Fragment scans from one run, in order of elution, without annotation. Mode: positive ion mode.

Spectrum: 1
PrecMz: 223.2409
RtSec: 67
msms:
  122.105: 109
  149.144: 370
  163.070: 323
  177.103: 999
  178.956: 37
  180.982: 891
  181.235: 45
  192.924: 457
  194.990: 53
  200.850: 235
  203.075: 371
  203.219: 91
  205.009: 51

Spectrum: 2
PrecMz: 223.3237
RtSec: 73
msms:
  122.038: 999
  123.114: 106
  135.084: 259
  135.958: 123
  147.080: 447
  178.116: 303
  180.933: 455
  182.989: 98
  183.180: 721
  183.896: 280
  191.135: 38
  194.116: 464
  202.902: 442
  203.091: 331
  204.210: 311
  204.982: 148
  205.122: 112
  205.958: 128

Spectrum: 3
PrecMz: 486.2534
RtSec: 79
msms:
  225.970: 50
  270.988: 53
  287.964: 193
  289.003: 67
  299.932: 61
  305.992: 45
  323.976: 107
  324.934: 46
  329.989: 52
  330.965: 35
  332.015: 81
  339.051: 164
  340.031: 125
  340.957: 56
  341.957: 999
  342.983: 138
  349.966: 35
  357.031: 42
  363.988: 50
  364.913: 36
  365.981: 36
  367.208: 68
  367.979: 473
  368.970: 70
  380.023: 49
  381.923: 82
  385.979: 73
  386.940: 36
  398.017: 50
  401.991: 36
  444.002: 143
  449.013: 36
  449.359: 70
  449.981: 508
  451.001: 118
  468.057: 203

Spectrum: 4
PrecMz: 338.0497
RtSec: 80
msms:
  124.127: 72
  125.002: 96
  142.106: 614
  150.084: 72
  176.135: 92
  190.018: 209
  192.914: 97
  194.003: 126
  198.000: 81
  221.929: 92
  222.157: 89
  223.064: 80
  234.095: 149
  236.116: 66
  250.046: 137
  252.108: 826
  253.129: 158
  254.036: 549
  260.004: 93
  265.257: 77
  276.063: 999
  276.336: 75
  277.082: 259
  278.079: 734
  279.184: 76
  292.154: 67
  294.124: 259
  296.125: 599
  297.210: 70
  303.353: 75
  312.808: 91
  315.909: 90
  317.026: 84
  319.026: 97
  320.129: 640
  321.160: 75

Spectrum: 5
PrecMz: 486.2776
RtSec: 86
msms:
  223.953: 42
  270.992: 89
  287.953: 153
  288.976: 78
  299.993: 75
  305.802: 34
  323.957: 148
  324.937: 42
  329.969: 70
  332.013: 72
  339.041: 122
  339.984: 144
  341.107: 37
  341.979: 999
  342.962: 135
  349.938: 57
  356.950: 39
  364.000: 88
  364.944: 40
  367.055: 42
  367.981: 469
  368.839: 85
  380.015: 58
  381.960: 70
  397.983: 170
  399.032: 62
  425.930: 48
  432.008: 77
  443.981: 139
  448.809: 43
  449.114: 71
  449.519: 85
  449.992: 540
  450.986: 135
  467.998: 243
  468.984: 33

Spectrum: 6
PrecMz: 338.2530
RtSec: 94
msms:
  106.990: 58
  142.071: 556
  143.124: 55
  150.022: 82
  173.116: 85
  177.177: 54
  189.977: 96
  192.020: 92
  194.093: 253
  195.038: 66
  218.062: 88
  226.990: 78
  234.109: 59
  236.054: 271
  237.053: 83
  238.937: 54
  250.066: 104
  252.123: 682
  253.073: 211
  254.041: 522
  260.119: 68
  270.147: 87
  276.081: 999
  277.056: 125
  278.098: 790
  279.094: 164
  291.125: 67
  293.977: 77
  294.194: 97
  296.111: 599
  297.090: 128
  303.314: 105
  317.928: 69
  319.138: 172
  320.086: 507
  321.058: 227

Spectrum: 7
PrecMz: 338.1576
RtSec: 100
msms:
  111.945: 128
  142.018: 716
  143.148: 130
  176.001: 140
  194.044: 293
  196.842: 120
  206.097: 225
  223.147: 158
  235.084: 117
  235.995: 270
  240.020: 152
  245.928: 137
  250.062: 349
  252.104: 999
  253.076: 119
  254.053: 629
  254.217: 264
  259.267: 129
  260.125: 154
  265.267: 277
  276.042: 732
  277.061: 375
  278.122: 505
  293.845: 280
  294.164: 354
  295.041: 145
  296.090: 359
  297.173: 177
  302.256: 175
  303.224: 206
  304.085: 166
  318.990: 443
  320.054: 465
  321.095: 581
  321.291: 218
  327.678: 126

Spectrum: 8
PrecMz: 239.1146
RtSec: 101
msms:
  109.112: 116
  117.955: 28
  123.146: 61
  137.025: 59
  155.084: 76
  164.998: 252
  172.955: 36
  177.147: 271
  179.178: 163
  191.178: 145
  194.959: 222
  197.138: 189
  203.116: 96
  209.004: 439
  209.152: 125
  213.897: 110
  219.133: 999
  219.818: 662
  220.017: 234
  221.204: 630

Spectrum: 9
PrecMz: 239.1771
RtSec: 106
msms:
  109.115: 467
  121.137: 26
  123.018: 183
  135.146: 45
  137.002: 227
  139.177: 194
  148.991: 182
  152.995: 204
  159.116: 219
  163.115: 296
  173.053: 89
  177.013: 718
  180.053: 265
  183.053: 89
  190.146: 89
  193.147: 238
  195.083: 74
  197.146: 105
  201.079: 31
  208.116: 345
  209.147: 144
  217.211: 75
  219.057: 567
  219.992: 182
  221.055: 999

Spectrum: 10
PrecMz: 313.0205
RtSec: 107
msms:
  109.125: 419
  123.047: 366
  125.137: 433
  149.097: 473
  150.960: 494
  163.115: 468
  165.113: 379
  172.065: 447
  197.040: 534
  199.865: 539
  213.084: 388
  225.271: 502
  225.913: 459
  241.116: 549
  245.185: 392
  249.042: 483
  251.016: 511
  252.928: 447
  257.212: 437
  263.112: 886
  267.017: 413
  267.931: 358
  268.241: 520
  271.102: 626
  271.893: 607
  272.082: 404
  276.084: 496
  277.186: 855
  280.741: 783
  287.686: 373
  289.838: 999
  294.089: 483
  294.246: 416
  295.223: 750
  296.066: 479
  306.834: 413

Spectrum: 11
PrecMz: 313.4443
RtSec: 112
msms:
  103.084: 247
  105.084: 172
  123.121: 182
  125.991: 281
  135.048: 214
  145.058: 674
  165.206: 187
  170.209: 239
  195.990: 232
  207.116: 301
  212.053: 226
  214.104: 555
  221.022: 192
  225.111: 194
  226.022: 292
  238.051: 337
  241.898: 199
  249.085: 426
  253.991: 278
  256.024: 232
  257.162: 279
  258.322: 222
  267.098: 339
  267.991: 356
  277.028: 281
  278.116: 298
  279.209: 216
  283.897: 185
  284.305: 160
  285.021: 219
  293.841: 198
  294.709: 296
  295.127: 999
  295.306: 257
  296.012: 310
  297.059: 350

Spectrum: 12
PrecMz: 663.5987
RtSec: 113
msms:
  350.115: 33
  448.838: 34
  479.303: 56
  491.883: 45
  495.212: 133
  496.203: 107
  496.499: 29
  505.835: 33
  513.928: 50
  551.231: 632
  551.628: 47
  552.290: 295
  553.330: 54
  554.212: 38
  571.806: 33
  573.899: 39
  581.679: 46
  588.791: 39
  591.080: 70
  591.401: 50
  591.866: 30
  599.089: 40
  601.742: 50
  601.987: 42
  607.333: 999
  607.753: 29
  608.310: 243
  608.556: 31
  633.803: 42
  643.992: 92
  644.783: 34
  645.732: 87
  646.072: 67
  647.211: 31
  654.084: 39
  661.006: 89

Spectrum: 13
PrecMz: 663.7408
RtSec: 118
msms:
  335.209: 57
  381.303: 58
  406.084: 55
  415.867: 54
  492.476: 61
  494.996: 88
  495.262: 259
  496.259: 324
  497.371: 71
  500.272: 98
  500.928: 84
  529.147: 59
  543.459: 133
  546.244: 46
  551.253: 999
  552.294: 450
  553.016: 83
  568.991: 66
  579.959: 47
  589.743: 81
  591.962: 54
  599.930: 102
  601.862: 81
  602.899: 86
  605.959: 56
  607.285: 712
  607.429: 148
  608.250: 253
  613.864: 63
  616.127: 69
  616.695: 56
  618.742: 95
  622.397: 51
  625.054: 45
  626.758: 65
  643.918: 49

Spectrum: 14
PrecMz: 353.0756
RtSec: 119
msms:
  139.024: 99
  184.928: 117
  215.011: 153
  219.085: 139
  223.070: 118
  229.147: 161
  236.057: 93
  238.220: 133
  239.053: 126
  245.209: 155
  265.147: 234
  277.866: 196
  284.178: 120
  285.020: 414
  289.022: 119
  291.102: 195
  293.044: 221
  294.182: 135
  297.976: 202
  307.074: 268
  308.083: 172
  309.022: 192
  315.994: 114
  317.186: 95
  317.897: 115
  319.007: 171
  323.086: 999
  323.988: 145
  325.013: 154
  325.853: 310
  332.124: 130
  333.062: 363
  334.132: 676
  335.142: 630
  336.164: 343
  337.022: 146

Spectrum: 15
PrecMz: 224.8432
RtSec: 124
msms:
  100.023: 70
  133.084: 234
  137.048: 24
  146.980: 356
  152.990: 99
  162.116: 116
  163.053: 340
  164.021: 156
  165.017: 26
  173.053: 285
  175.146: 39
  177.927: 55
  178.153: 92
  178.959: 115
  179.163: 28
  181.065: 999
  183.113: 47
  189.084: 131
  191.020: 51
  204.979: 550
  207.065: 284
  208.146: 61
  208.928: 326
  209.834: 84

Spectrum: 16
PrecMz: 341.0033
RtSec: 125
msms:
  135.080: 213
  137.089: 89
  138.081: 96
  138.991: 155
  154.865: 142
  159.085: 90
  160.999: 140
  204.936: 88
  211.116: 97
  217.100: 101
  227.907: 184
  234.063: 92
  242.930: 144
  259.241: 108
  268.960: 91
  275.085: 109
  280.989: 123
  282.928: 195
  285.266: 96
  293.041: 289
  298.013: 104
  299.916: 185
  301.040: 102
  307.021: 226
  316.967: 186
  317.887: 205
  318.311: 192
  319.103: 185
  320.709: 92
  321.019: 197
  322.177: 999
  323.135: 159
  323.678: 113
  324.650: 97
  325.000: 149
  326.992: 198

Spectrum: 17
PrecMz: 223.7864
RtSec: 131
msms:
  111.076: 73
  119.030: 78
  127.023: 106
  138.022: 143
  162.022: 109
  164.084: 246
  176.121: 161
  178.129: 319
  178.959: 154
  181.040: 999
  182.115: 117
  200.931: 88
  204.773: 85
  205.028: 222
  206.008: 300
  207.082: 43

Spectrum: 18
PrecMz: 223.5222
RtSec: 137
msms:
  119.053: 318
  126.991: 168
  147.084: 213
  180.997: 999
  181.098: 207
  183.053: 233
  194.977: 416
  203.147: 277
  205.866: 663
  207.959: 503

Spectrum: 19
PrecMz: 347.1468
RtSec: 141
msms:
  132.980: 29
  150.976: 999
  162.998: 136
  177.007: 36
  179.022: 27
  193.016: 51
  195.043: 169
  201.021: 44
  206.928: 72
  227.115: 43
  237.008: 292
  237.928: 25
  245.990: 51
  247.053: 29
  263.022: 32
  275.008: 52
  284.069: 27
  287.042: 90
  288.085: 54
  290.022: 32
  291.277: 30
  297.963: 36
  299.213: 66
  301.085: 35
  302.180: 67
  305.022: 92
  310.928: 43
  313.678: 42
  315.115: 26
  316.115: 36
  325.772: 30
  327.031: 31
  328.118: 138
  328.365: 28
  329.023: 192
  330.118: 142

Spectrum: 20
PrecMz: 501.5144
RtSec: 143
msms:
  223.104: 148
  239.148: 24
  255.022: 29
  265.183: 41
  299.108: 60
  300.019: 43
  300.998: 999
  302.037: 223
  303.063: 109
  319.923: 84
  320.656: 20
  321.037: 25
  327.817: 20
  341.134: 24
  345.048: 21
  348.073: 33
  394.876: 29
  413.928: 23
  429.865: 29
  437.004: 40
  454.024: 36
  454.963: 74
  455.178: 33
  455.968: 49
  457.097: 69
  460.116: 20
  464.932: 22
  473.897: 22
  475.112: 35
  481.304: 29
  485.175: 39

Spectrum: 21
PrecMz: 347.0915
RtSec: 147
msms:
  126.959: 52
  147.894: 75
  150.990: 999
  156.084: 49
  166.959: 68
  176.966: 53
  197.022: 56
  218.053: 81
  227.022: 67
  236.956: 186
  250.991: 82
  252.053: 99
  261.960: 90
  268.178: 54
  272.991: 112
  286.975: 132
  287.983: 58
  289.086: 73
  297.687: 69
  301.132: 98
  302.053: 63
  303.928: 51
  305.193: 124
  305.997: 63
  313.084: 51
  320.834: 66
  326.108: 257
  327.032: 304
  327.805: 166
  327.965: 70
  329.282: 101
  330.962: 119
  331.310: 59
  335.084: 57
  337.898: 51
  340.053: 56

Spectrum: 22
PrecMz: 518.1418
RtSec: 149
msms:
  242.897: 57
  256.743: 74
  268.241: 57
  298.803: 70
  315.049: 89
  319.095: 113
  320.938: 67
  323.122: 46
  336.368: 52
  347.773: 78
  360.682: 88
  365.910: 67
  410.915: 87
  412.399: 67
  417.992: 54
  419.149: 50
  437.304: 65
  438.184: 63
  439.089: 56
  454.032: 172
  455.066: 999
  456.005: 141
  456.810: 129
  457.021: 165
  458.028: 93
  465.024: 43
  467.741: 43
  470.841: 53
  478.811: 66
  479.742: 48
  481.963: 76
  495.897: 62
  500.195: 108
  501.019: 81
  501.460: 73
  509.929: 40

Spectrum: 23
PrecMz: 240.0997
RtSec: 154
msms:
  106.993: 485
  107.063: 122
  121.147: 80
  123.054: 169
  125.991: 191
  129.068: 86
  133.060: 107
  134.145: 434
  135.086: 377
  136.097: 121
  137.085: 117
  139.079: 720
  151.084: 85
  152.098: 315
  153.049: 62
  153.967: 278
  155.084: 208
  156.145: 47
  157.146: 274
  161.084: 96
  162.051: 369
  163.025: 304
  165.120: 168
  177.061: 251
  178.803: 170
  179.208: 400
  180.053: 832
  180.977: 429
  196.053: 384
  198.022: 999
  203.209: 119
  212.147: 230
  218.022: 286
  220.209: 143
  221.131: 195
  222.084: 67

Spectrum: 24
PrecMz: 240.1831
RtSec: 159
msms:
  107.116: 493
  109.114: 87
  118.115: 104
  118.991: 334
  120.002: 173
  121.056: 201
  133.076: 118
  135.959: 275
  138.079: 112
  140.146: 176
  141.084: 159
  151.959: 241
  155.115: 75
  157.053: 273
  162.073: 538
  163.021: 107
  180.052: 573
  180.147: 95
  193.000: 247
  193.152: 182
  194.960: 159
  198.028: 999
  201.897: 209
  208.843: 257
  208.996: 115
  217.897: 146
  220.053: 99
  220.885: 316
  221.120: 541
  221.979: 151
  225.022: 206

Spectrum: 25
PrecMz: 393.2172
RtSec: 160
msms:
  148.935: 149
  157.022: 113
  198.934: 106
  210.015: 134
  223.135: 87
  224.962: 123
  236.013: 86
  246.084: 142
  251.104: 151
  267.205: 314
  268.190: 999
  269.081: 277
  278.833: 183
  279.041: 249
  280.741: 87
  281.166: 108
  292.991: 98
  295.303: 120
  307.096: 123
  309.211: 118
  311.334: 103
  323.211: 135
  335.155: 182
  346.988: 136
  350.866: 82
  357.023: 164
  357.998: 105
  361.261: 131
  370.273: 162
  373.269: 168
  373.955: 225
  374.931: 165
  375.173: 206
  376.245: 383
  377.084: 200
  380.211: 161

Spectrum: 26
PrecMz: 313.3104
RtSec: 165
msms:
  110.084: 162
  125.116: 166
  135.046: 182
  145.116: 280
  171.046: 241
  174.135: 204
  185.085: 163
  200.896: 140
  206.951: 265
  209.959: 213
  210.990: 169
  211.928: 220
  214.093: 368
  217.178: 140
  218.053: 165
  220.088: 401
  221.959: 235
  233.990: 182
  239.178: 602
  240.944: 369
  250.928: 244
  253.084: 160
  257.185: 999
  266.990: 144
  270.143: 310
  271.019: 196
  277.135: 597
  279.178: 158
  280.084: 160
  281.066: 400
  294.036: 226
  295.105: 572
  295.338: 290
  296.116: 174
  296.773: 560
  308.084: 159

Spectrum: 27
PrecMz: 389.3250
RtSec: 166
msms:
  162.928: 139
  165.991: 201
  175.116: 200
  202.116: 136
  208.053: 177
  214.053: 203
  220.994: 145
  241.090: 131
  242.053: 150
  243.099: 150
  265.147: 181
  267.147: 141
  275.178: 221
  277.053: 188
  285.741: 179
  312.303: 246
  318.047: 356
  334.297: 203
  345.050: 434
  346.165: 179
  346.960: 171
  347.151: 231
  352.052: 245
  353.147: 192
  355.178: 134
  358.803: 153
  363.076: 306
  365.902: 154
  369.053: 152
  369.340: 218
  369.997: 547
  370.098: 138
  370.996: 344
  372.103: 999
  372.865: 204
  384.390: 130

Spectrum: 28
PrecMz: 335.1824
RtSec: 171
msms:
  130.991: 266
  135.084: 389
  137.031: 533
  151.171: 540
  181.147: 315
  182.000: 356
  189.065: 222
  204.086: 325
  207.018: 293
  214.116: 312
  219.959: 285
  221.084: 428
  222.959: 289
  235.875: 232
  236.143: 452
  261.182: 250
  261.866: 282
  272.186: 238
  273.897: 476
  275.053: 456
  276.976: 327
  278.022: 306
  279.053: 387
  288.945: 244
  290.060: 586
  303.365: 255
  304.021: 286
  304.278: 239
  313.110: 375
  315.102: 999
  316.136: 741
  317.057: 327
  317.260: 229
  318.928: 230
  320.772: 223
  326.928: 250

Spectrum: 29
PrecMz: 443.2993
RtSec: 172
msms:
  154.024: 233
  172.010: 98
  196.866: 91
  206.951: 180
  221.084: 117
  238.973: 133
  239.974: 139
  245.075: 999
  246.152: 120
  270.959: 81
  291.928: 83
  308.022: 96
  312.998: 169
  332.303: 90
  350.991: 96
  354.272: 87
  355.834: 88
  364.414: 77
  366.098: 174
  370.011: 85
  372.928: 122
  379.009: 176
  393.303: 88
  396.898: 122
  407.070: 143
  408.178: 82
  409.085: 121
  415.161: 131
  422.366: 123
  424.008: 328
  425.258: 119
  425.997: 183
  426.301: 80
  427.133: 305
  428.328: 113
  434.522: 98

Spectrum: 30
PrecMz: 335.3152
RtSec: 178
msms:
  137.067: 347
  150.022: 297
  155.960: 114
  197.928: 119
  210.016: 241
  218.959: 148
  221.991: 124
  223.022: 104
  223.996: 356
  228.865: 121
  233.022: 264
  234.197: 197
  235.904: 272
  241.928: 182
  246.022: 113
  248.772: 479
  253.959: 144
  258.208: 197
  263.991: 130
  265.115: 112
  271.043: 187
  276.053: 254
  277.053: 200
  289.919: 107
  291.013: 244
  293.772: 285
  294.002: 151
  294.772: 136
  301.897: 211
  305.021: 246
  307.103: 176
  308.094: 151
  316.150: 390
  317.063: 999
  318.014: 163
  326.022: 162

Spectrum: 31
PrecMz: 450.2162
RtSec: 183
msms:
  201.975: 40
  221.964: 43
  236.034: 27
  252.013: 178
  252.998: 164
  253.993: 866
  255.033: 146
  269.993: 299
  270.988: 54
  293.940: 29
  296.944: 51
  305.912: 30
  312.024: 30
  320.011: 29
  321.023: 32
  321.983: 101
  324.015: 28
  337.038: 34
  337.948: 75
  339.008: 500
  340.011: 119
  345.998: 82
  346.964: 36
  361.959: 112
  363.015: 193
  363.949: 999
  364.952: 159
  365.901: 274
  366.882: 41
  368.001: 32
  386.938: 28
  405.983: 74
  406.818: 30
  407.945: 989
  409.001: 166
  431.100: 36

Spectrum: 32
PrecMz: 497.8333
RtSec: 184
msms:
  212.982: 51
  237.026: 45
  255.022: 105
  256.014: 112
  282.113: 55
  294.001: 56
  298.065: 50
  299.957: 138
  300.951: 47
  318.012: 137
  318.326: 183
  319.169: 163
  319.774: 151
  320.130: 70
  321.190: 115
  321.732: 62
  321.938: 49
  332.985: 70
  338.081: 47
  345.789: 79
  346.112: 70
  352.045: 44
  363.980: 49
  365.151: 52
  393.041: 331
  399.132: 44
  433.106: 44
  435.071: 999
  436.099: 123
  451.052: 140
  453.024: 66
  460.172: 70
  478.129: 248
  478.929: 61
  480.774: 47
  481.078: 61

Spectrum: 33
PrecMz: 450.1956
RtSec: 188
msms:
  222.020: 48
  251.987: 99
  252.983: 132
  254.003: 782
  254.961: 116
  269.974: 311
  277.958: 43
  296.985: 82
  305.960: 29
  312.024: 54
  319.999: 36
  321.924: 79
  337.928: 53
  339.008: 490
  340.022: 51
  345.977: 160
  347.019: 32
  361.991: 84
  362.726: 48
  363.035: 84
  363.412: 183
  363.963: 999
  364.715: 56
  364.958: 60
  365.845: 201
  366.828: 79
  405.933: 71
  407.012: 63
  407.280: 30
  407.497: 68
  407.961: 895
  408.936: 144
  413.990: 29
  414.987: 36
  432.022: 32
  433.096: 49

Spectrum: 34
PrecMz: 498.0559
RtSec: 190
msms:
  254.992: 198
  256.024: 170
  264.039: 64
  272.987: 80
  274.809: 58
  282.134: 55
  290.902: 73
  295.043: 76
  298.902: 98
  300.000: 372
  300.926: 63
  318.004: 221
  318.871: 211
  319.248: 256
  319.988: 260
  321.282: 54
  322.038: 50
  323.156: 54
  333.790: 54
  335.173: 66
  339.752: 77
  345.759: 61
  351.878: 57
  365.106: 53
  392.994: 152
  394.039: 83
  435.085: 999
  436.064: 257
  437.106: 86
  450.900: 107
  452.963: 113
  460.010: 51
  461.281: 50
  478.165: 136
  479.232: 75
  480.853: 66

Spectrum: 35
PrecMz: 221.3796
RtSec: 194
msms:
  107.052: 294
  147.053: 241
  149.178: 371
  159.111: 39
  161.036: 999
  162.042: 41
  163.158: 654
  165.083: 90
  174.104: 425
  175.138: 649
  189.985: 42
  192.022: 69
  201.136: 629
  202.017: 47
  202.210: 661
  203.054: 768

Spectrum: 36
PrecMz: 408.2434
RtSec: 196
msms:
  205.022: 247
  225.897: 270
  237.959: 280
  253.944: 571
  265.178: 441
  268.912: 243
  270.806: 330
  275.928: 313
  277.981: 541
  280.116: 335
  286.053: 450
  289.803: 332
  296.948: 574
  299.084: 269
  303.902: 339
  306.112: 298
  306.964: 295
  320.084: 267
  321.886: 400
  326.930: 301
  337.054: 497
  338.832: 577
  345.993: 367
  346.965: 322
  363.251: 313
  364.006: 239
  365.866: 999
  372.100: 308
  374.034: 323
  383.210: 313
  386.366: 423
  389.024: 712
  390.143: 500
  390.741: 361
  391.055: 878
  391.170: 336

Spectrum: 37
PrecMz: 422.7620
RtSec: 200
msms:
  136.084: 172
  165.928: 133
  206.084: 169
  222.929: 263
  224.943: 159
  236.053: 143
  237.178: 148
  250.022: 99
  251.079: 221
  257.959: 148
  265.866: 164
  278.111: 117
  289.025: 124
  295.130: 119
  314.053: 108
  317.240: 145
  324.116: 132
  338.014: 470
  347.772: 111
  358.929: 128
  361.155: 164
  364.303: 105
  375.210: 100
  377.840: 118
  387.022: 157
  392.959: 245
  397.053: 167
  401.836: 307
  402.349: 247
  403.224: 406
  403.986: 269
  404.234: 332
  405.120: 999
  405.839: 103
  407.117: 177
  412.460: 200

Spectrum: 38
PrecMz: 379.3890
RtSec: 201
msms:
  127.022: 170
  136.060: 213
  141.084: 198
  203.046: 251
  219.959: 266
  223.022: 178
  223.865: 378
  229.023: 431
  245.147: 311
  248.084: 246
  251.115: 222
  254.839: 161
  256.930: 187
  268.014: 241
  279.834: 308
  282.741: 401
  284.116: 189
  295.116: 163
  316.053: 271
  319.081: 187
  320.022: 293
  330.012: 252
  334.074: 999
  334.319: 324
  342.070: 318
  350.053: 175
  354.708: 247
  360.055: 671
  360.988: 430
  361.392: 267
  361.779: 393
  362.085: 910
  362.972: 285
  363.278: 609
  367.960: 164
  369.118: 304

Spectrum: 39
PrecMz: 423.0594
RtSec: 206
msms:
  119.018: 162
  136.000: 999
  192.116: 111
  220.107: 177
  221.009: 115
  223.016: 838
  224.041: 176
  233.151: 205
  260.022: 149
  267.981: 307
  269.972: 111
  319.053: 173
  320.335: 104
  322.167: 133
  323.022: 111
  333.866: 194
  337.890: 157
  358.959: 126
  361.991: 124
  372.126: 110
  375.224: 202
  376.042: 202
  376.969: 210
  385.151: 161
  387.161: 230
  389.078: 159
  397.309: 117
  400.925: 102
  401.150: 277
  403.017: 249
  404.145: 764
  404.442: 287
  405.192: 510
  406.203: 395
  406.963: 142
  407.171: 246

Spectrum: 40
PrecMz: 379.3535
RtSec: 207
msms:
  136.039: 341
  154.144: 203
  159.209: 226
  180.053: 297
  197.866: 216
  211.147: 211
  224.991: 235
  226.959: 263
  241.053: 292
  252.117: 245
  253.005: 279
  253.277: 243
  259.023: 388
  259.968: 333
  260.959: 280
  265.116: 659
  293.199: 509
  296.961: 287
  334.135: 681
  335.016: 513
  341.975: 288
  343.962: 405
  349.418: 334
  349.897: 256
  351.785: 225
  352.930: 223
  360.110: 945
  360.872: 349
  361.149: 999
  361.293: 289
  362.102: 449
  363.092: 264
  363.327: 511
  366.710: 241
  368.876: 192
  376.898: 399

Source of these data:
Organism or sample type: Fungi
Instrument: amaZon X
Preparation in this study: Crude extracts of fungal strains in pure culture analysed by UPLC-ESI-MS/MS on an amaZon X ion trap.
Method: UPLC-ESI-MS/MS, amaZon X
Setting: root endosphere isolate
Material: crude extract of pure fungal culture
Study: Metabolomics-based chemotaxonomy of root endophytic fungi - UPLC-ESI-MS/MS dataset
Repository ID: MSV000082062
